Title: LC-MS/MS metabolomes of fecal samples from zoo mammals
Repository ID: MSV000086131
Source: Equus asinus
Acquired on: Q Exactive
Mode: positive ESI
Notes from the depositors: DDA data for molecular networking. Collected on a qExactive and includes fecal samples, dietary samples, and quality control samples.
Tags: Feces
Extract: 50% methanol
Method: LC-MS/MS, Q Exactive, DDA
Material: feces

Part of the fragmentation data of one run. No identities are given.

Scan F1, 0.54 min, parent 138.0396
{84.9596, 100};{56.9651, 57};{133.0345, 41};{102.9701, 16};{115.0240, 14};{90.9476, 8};{128.9504, 5};{97.9915, 4};{100.0241, 4};{95.0855, 4};{120.9808, 4};{67.0545, 4};{103.0240, 4};{110.0600, 4};{121.0283, 4};{55.9348, 3}

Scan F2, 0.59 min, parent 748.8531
{96.9217, 100};{232.8962, 81};{90.9766, 76};{216.9223, 44};{158.9641, 38};{312.8571, 35};{80.9478, 34};{98.9189, 33};{226.9513, 29};{222.8675, 27};{224.8647, 27};{234.8930, 26};{106.9505, 19};{302.8280, 19};{218.9195, 18};{112.8957, 15};{322.8865, 13};{244.8705, 12}

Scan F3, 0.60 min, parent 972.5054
{96.9218, 100};{80.9478, 53};{256.8201, 39};{98.9189, 33};{112.8957, 31};{254.8233, 29};{272.7945, 27};{270.7975, 21};{114.8932, 18};{258.8181, 16};{196.8648, 15};{214.8364, 11};{82.9447, 8};{314.7778, 8};{372.7390, 7};{388.7098, 7};{198.8623, 7};{370.7410, 7}

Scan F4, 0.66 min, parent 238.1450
{177.9922, 100};{163.9767, 20};{151.9768, 15};{145.9661, 11};{149.9610, 10};{164.9849, 10};{90.9477, 9};{107.9503, 8};{208.0023, 7};{133.9661, 6};{165.9921, 6};{131.9504, 5}

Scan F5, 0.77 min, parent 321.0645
{229.0181, 100};{228.9800, 54};{246.9874, 26};{211.0077, 17};{199.0078, 14};{223.0121, 5};{172.9523, 5};{228.0222, 4};{241.0217, 4};{172.9922, 4};{222.0135, 4};{154.9816, 3};{149.0122, 3}

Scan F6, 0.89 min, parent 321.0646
{229.0183, 100};{228.9813, 29};{246.9800, 19};{199.0079, 15};{211.0078, 13};{223.0125, 6};{222.0132, 5};{228.0210, 5};{241.0219, 4};{247.0290, 4};{221.0109, 3};{149.0124, 3}

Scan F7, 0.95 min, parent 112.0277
{84.0149, 100};{93.0202, 74};{75.0096, 17};{56.9651, 14};{99.0202, 5};{90.0150, 4};{57.0338, 3}

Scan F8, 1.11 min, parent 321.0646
{229.0183, 100};{246.9786, 35};{228.9761, 24};{211.0077, 16};{199.0074, 13};{149.0121, 5};{228.0211, 4};{154.9821, 4}

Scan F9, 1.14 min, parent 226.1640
{184.9474, 100};{197.0129, 33};{164.9842, 24};{223.0756, 23};{207.0549, 22};{152.9862, 18};{209.0126, 14};{170.9970, 7};{166.9369, 5};{208.0588, 5};{140.0342, 5};{109.1013, 5};{179.0018, 5};{185.9851, 5};{81.0698, 4};{182.0806, 4};{154.9374, 4};{140.9868, 4}

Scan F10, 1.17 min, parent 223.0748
{223.0753, 100};{149.0389, 72};{182.9505, 45};{149.0124, 38};{135.0231, 35};{167.0493, 28};{153.0337, 18};{164.9846, 14};{131.0015, 13};{123.0233, 10};{167.0226, 10};{152.9397, 4};{164.9398, 4};{205.0641, 3};{205.0378, 3}

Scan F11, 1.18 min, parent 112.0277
{84.0149, 100};{93.0202, 81};{75.0097, 18};{56.9651, 15};{90.0149, 7};{99.0203, 4}

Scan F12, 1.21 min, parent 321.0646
{229.0184, 100};{246.9787, 36};{228.9763, 22};{199.0081, 17};{211.0075, 13};{149.0121, 4};{228.0222, 4};{247.0297, 4}

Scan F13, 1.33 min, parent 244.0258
{221.0105, 100};{202.9999, 22};{187.0081, 13};{223.0757, 11};{164.9845, 9};{191.0011, 6};{158.9803, 6};{202.9700, 4};{154.9820, 4};{244.0284, 4};{168.9974, 3};{116.9636, 3};{172.9916, 3}

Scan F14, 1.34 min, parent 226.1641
{184.9475, 100};{164.9847, 29};{197.0128, 26};{207.0554, 16};{223.0763, 15};{166.0586, 13};{208.0595, 12};{152.9862, 12};{137.8192, 7};{117.8635, 6};{83.9924, 6};{73.9529, 6};{71.0008, 6};{85.9148, 5}

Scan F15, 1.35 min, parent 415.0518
{304.9948, 100};{177.9922, 60};{323.0041, 24};{164.9847, 21};{238.0142, 18};{208.0027, 10};{163.9766, 8};{189.9923, 7};{221.0098, 7};{303.9869, 6};{238.9757, 5};{247.9623, 5};{368.2282, 5};{314.1384, 5};{373.2440, 5};{346.0185, 5};{314.1763, 4};{215.0467, 4}

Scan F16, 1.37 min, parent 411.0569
{235.0262, 100};{253.0364, 26};{293.0445, 12}

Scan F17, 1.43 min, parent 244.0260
{221.0106, 100};{202.9999, 19};{164.9846, 11};{158.9807, 4};{244.0267, 4}

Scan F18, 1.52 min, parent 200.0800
{119.0359, 100};{200.0803, 38};{163.0620, 23};{128.0411, 19};{110.0306, 7};{128.9507, 6};{74.0963, 6};{147.0488, 6};{184.0673, 5};{112.0282, 4};{156.0540, 3}

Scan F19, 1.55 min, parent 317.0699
{243.0340, 100};{317.0709, 64};{237.0641, 34};{219.0536, 31};{187.0076, 10};{213.0233, 8};{242.0380, 7};{168.9976, 6};{225.0241, 6};{269.0497, 6};{243.0094, 3}

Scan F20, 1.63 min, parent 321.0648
{229.0184, 100};{246.9785, 18};{228.9673, 17};{211.0081, 17};{173.0392, 12};{291.1024, 6};{199.0077, 5};{229.0655, 4};{247.0762, 3};{217.0651, 3};{235.0773, 3}

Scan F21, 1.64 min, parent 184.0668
{119.0359, 100};{113.9637, 24};{128.0411, 20};{184.0675, 9};{131.9742, 9};{147.0490, 9};{127.0220, 8};{110.0305, 8};{141.9586, 7};{159.9690, 7};{72.9371, 5};{112.0280, 4}

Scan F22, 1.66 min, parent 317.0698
{243.0342, 100};{317.0710, 54};{219.0538, 28};{237.0643, 28};{187.0079, 16};{269.0499, 13};{225.0230, 7};{168.9975, 7};{199.0082, 6};{211.0078, 5};{213.0239, 5};{170.0813, 4};{243.0132, 3}

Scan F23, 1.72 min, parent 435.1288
{237.0644, 100};{255.0304, 99};{219.0539, 86};{399.1525, 8};{273.0397, 3}

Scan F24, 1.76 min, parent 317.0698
{243.0341, 100};{317.0706, 44};{237.0645, 16};{219.0540, 15};{187.0079, 12};{269.0494, 10};{225.0236, 10};{242.0379, 4};{199.0077, 4};{213.0233, 4};{168.9977, 3}

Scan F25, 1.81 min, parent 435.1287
{237.0643, 100};{255.0304, 97};{219.0538, 95};{399.1541, 6};{260.0806, 5};{273.0411, 3}

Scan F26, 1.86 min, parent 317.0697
{243.0342, 100};{317.0710, 42};{219.0539, 14};{237.0643, 13};{187.0081, 10};{225.0237, 8};{269.0496, 7};{242.0380, 6};{235.0262, 4}

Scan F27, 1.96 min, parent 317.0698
{243.0340, 100};{317.0711, 39};{219.0538, 20};{237.0643, 20};{187.0079, 10};{225.0237, 10};{242.0376, 7};{269.0497, 6}

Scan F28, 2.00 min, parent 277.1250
{277.1254, 100};{235.1690, 13};{164.9844, 5};{190.9996, 5};{259.1070, 4};{235.0259, 2};{216.1226, 1};{202.9996, 1};{126.1245, 1};{166.9311, 1};{161.0178, 1}

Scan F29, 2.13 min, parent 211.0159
{169.9898, 100};{146.9738, 93};{164.9845, 26};{193.0973, 16};{135.0231, 10};{188.0004, 9};{136.0264, 8};{111.9842, 7};{113.9635, 6};{174.0422, 6};{123.0231, 4};{88.9682, 4}

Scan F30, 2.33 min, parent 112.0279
{84.0150, 100};{93.0203, 84};{56.9651, 18};{75.0097, 16};{90.0152, 5};{70.9419, 4};{99.0204, 4};{88.0231, 3}

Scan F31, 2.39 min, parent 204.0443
{163.0179, 100};{181.0286, 47};{145.0076, 32};{126.0435, 9};{151.0182, 7};{121.9578, 7};{133.0075, 4};{81.0005, 4};{139.9821, 3}

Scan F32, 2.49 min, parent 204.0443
{163.0179, 100};{181.0285, 46};{145.0075, 34};{121.9578, 8};{151.0183, 8};{144.1020, 5};{186.1489, 4};{133.0077, 4};{81.0005, 4};{139.9820, 4}

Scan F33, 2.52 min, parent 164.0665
{100.0243, 100};{118.0348, 35};{105.0334, 23};{82.0137, 19};{121.9578, 19};{115.0865, 14};{123.9548, 13};{123.0400, 10};{149.0122, 8};{145.0072, 7};{164.0692, 6};{139.9814, 5};{126.0438, 5};{151.0184, 5};{139.9687, 4};{136.0755, 4};{141.0515, 4};{106.0369, 3}

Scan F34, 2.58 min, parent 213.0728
{149.0120, 100};{213.0731, 67};{149.9403, 62};{131.0016, 51};{131.9297, 39};{167.0226, 20};{112.9910, 12};{172.0282, 7};{56.9650, 6};{172.9563, 6};{148.9691, 5};{167.9509, 3};{90.9033, 3}

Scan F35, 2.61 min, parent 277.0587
{203.0225, 100};{221.0331, 53};{277.0591, 16};{185.0121, 15};{174.1488, 14};{235.1696, 8};{226.0382, 5};{216.1230, 5};{193.0761, 4}

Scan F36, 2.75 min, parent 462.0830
{421.0575, 100};{403.0454, 21};{439.0669, 13};{385.0370, 12};{331.0245, 6}

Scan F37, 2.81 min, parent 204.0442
{163.0179, 100};{181.0286, 48};{145.0075, 35};{121.9578, 12};{151.0180, 10};{139.9821, 4};{133.0081, 4};{81.0003, 3}

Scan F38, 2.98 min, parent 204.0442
{163.0179, 100};{181.0286, 43};{145.0076, 31};{121.9579, 10};{151.0181, 9};{139.9822, 4};{133.0075, 4};{81.0006, 3}

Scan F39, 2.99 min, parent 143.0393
{120.0236, 100};{79.0178, 23};{88.0231, 18};{97.0076, 13};{102.0130, 6};{78.9969, 3};{143.0406, 3}

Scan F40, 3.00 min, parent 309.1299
{309.1306, 100};{209.1289, 1};{290.1012, 1};{115.0368, 1};{101.0596, 1};{291.1331, 1};{262.1067, 1};{292.1534, 1};{79.9968, 1};{201.9918, 1};{220.1318, 1};{100.0777, 1};{62.9660, 1}

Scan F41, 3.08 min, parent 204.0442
{163.0179, 100};{181.0286, 50};{145.0075, 37};{121.9578, 14};{151.0180, 9};{139.9819, 6};{133.0073, 4};{81.0003, 3};{139.9691, 3}

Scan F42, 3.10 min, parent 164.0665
{100.0242, 100};{118.0348, 33};{115.0866, 29};{82.0137, 19};{105.0334, 14};{149.0121, 13};{121.9578, 13};{123.0400, 11};{123.9548, 7};{131.0016, 6};{164.0686, 5};{141.0512, 4};{132.0493, 4};{139.9819, 4}

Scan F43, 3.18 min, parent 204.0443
{163.0179, 100};{181.0285, 45};{145.0075, 35};{121.9578, 15};{151.0180, 9};{139.9819, 6};{133.0076, 4};{162.0305, 3};{186.0337, 3}

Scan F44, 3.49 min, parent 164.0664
{100.0243, 100};{118.0348, 39};{115.0865, 23};{147.0441, 22};{82.0137, 16};{105.0334, 13};{149.0121, 13};{123.0400, 12};{121.9577, 10};{123.9547, 8};{141.0509, 5};{131.0017, 4};{132.0492, 3}

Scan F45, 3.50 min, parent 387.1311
{231.0537, 100};{249.0639, 47};{213.0437, 13};{289.1127, 4};{254.0689, 3}

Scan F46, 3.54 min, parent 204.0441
{163.0179, 100};{181.0286, 43};{145.0075, 33};{121.9579, 19};{151.0181, 7};{139.9818, 6};{133.0075, 5}

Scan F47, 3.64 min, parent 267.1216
{267.1203, 100};{169.0861, 66};{135.0443, 64};{107.0489, 50};{165.0911, 44};{81.0699, 43};{97.0649, 40};{79.0542, 37};{99.0440, 37};{95.0857, 37};{125.0597, 29};{123.0805, 28};{209.1171, 27};{147.0807, 26};{249.1479, 25};{109.0649, 25};{203.1069, 24};{69.0700, 16}

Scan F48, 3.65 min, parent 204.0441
{163.0179, 100};{181.0285, 46};{145.0075, 33};{121.9579, 23};{151.0182, 8};{139.9819, 6};{133.0074, 4};{81.0004, 4};{139.9683, 3};{162.0308, 3}

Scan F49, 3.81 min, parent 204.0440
{163.0179, 100};{181.0285, 40};{145.0075, 32};{121.9578, 22};{151.0182, 9};{139.9820, 6};{133.0071, 4};{139.9694, 3};{162.0304, 3}

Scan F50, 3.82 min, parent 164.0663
{100.0243, 100};{118.0348, 33};{82.0137, 19};{115.0866, 18};{123.0401, 14};{105.0334, 10};{121.9579, 10};{149.0121, 8};{123.9547, 7};{141.0507, 5};{131.0017, 3}

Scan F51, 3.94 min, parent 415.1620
{245.0695, 100};{263.0799, 69};{227.0585, 12};{415.1622, 7};{268.0861, 6};{286.0967, 3}

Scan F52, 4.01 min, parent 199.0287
{125.0025, 100};{158.0028, 83};{106.9919, 48};{176.0132, 31};{74.0964, 17};{97.0076, 12};{115.9641, 11};{128.9506, 7};{148.0183, 6};{130.0079, 5};{100.0757, 4};{143.0704, 4};{121.1010, 3};{180.1098, 3};{139.1118, 3}

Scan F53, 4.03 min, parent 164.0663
{100.0243, 100};{118.0348, 31};{82.0138, 20};{115.0866, 20};{123.0401, 14};{149.0120, 10};{105.0334, 10};{121.9579, 9};{123.9548, 6};{141.0507, 5};{131.0015, 4};{105.0698, 4};{132.0495, 3}

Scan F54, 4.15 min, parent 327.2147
{327.2128, 100};{291.1949, 74};{273.1847, 43};{219.1377, 37};{237.1467, 21};{123.0803, 20};{109.0648, 18};{99.0808, 17};{107.0491, 16};{81.0699, 15};{95.0855, 15};{109.1012, 14};{107.0855, 14};{125.0957, 14};{121.1008, 12};{97.1010, 11};{119.0853, 11};{57.0338, 11}

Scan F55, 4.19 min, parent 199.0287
{125.0025, 100};{158.0028, 88};{106.9919, 49};{176.0133, 31};{74.0964, 17};{115.9640, 15};{97.0076, 9};{148.0184, 5};{100.0755, 5};{128.9511, 4};{133.9746, 3};{154.1590, 3};{78.9970, 3};{130.0078, 3}

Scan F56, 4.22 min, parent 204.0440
{163.0178, 100};{181.0286, 45};{121.9578, 35};{145.0076, 34};{151.0180, 9};{139.9819, 7};{139.9696, 5};{133.0077, 4};{162.0308, 3}

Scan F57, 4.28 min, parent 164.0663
{100.0242, 100};{118.0348, 32};{82.0137, 19};{123.0401, 15};{115.0865, 14};{149.0121, 8};{105.0334, 8};{121.9578, 8};{123.9547, 6};{141.0509, 4}

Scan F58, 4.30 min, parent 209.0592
{209.0599, 100};{84.9597, 84};{135.0231, 75};{173.0388, 44};{125.9862, 27};{143.9967, 24};{153.0338, 23};{123.0232, 21};{102.9702, 11};{161.0388, 10};{191.0492, 8};{133.0076, 8};{125.9536, 8};{147.0231, 4};{191.1430, 4};{149.0599, 3};{120.9810, 3};{95.0855, 3}

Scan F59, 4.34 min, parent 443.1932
{259.0851, 100};{277.0955, 75};{241.0740, 12};{443.1931, 8};{282.1001, 6};{300.1114, 4};{318.0961, 4};{109.0648, 3}

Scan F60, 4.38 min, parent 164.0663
{100.0242, 100};{118.0348, 31};{115.0865, 23};{82.0137, 20};{123.0402, 15};{149.0121, 11};{121.9578, 9};{105.0334, 9};{123.9548, 6};{141.0507, 5};{131.0015, 5};{132.0493, 4}
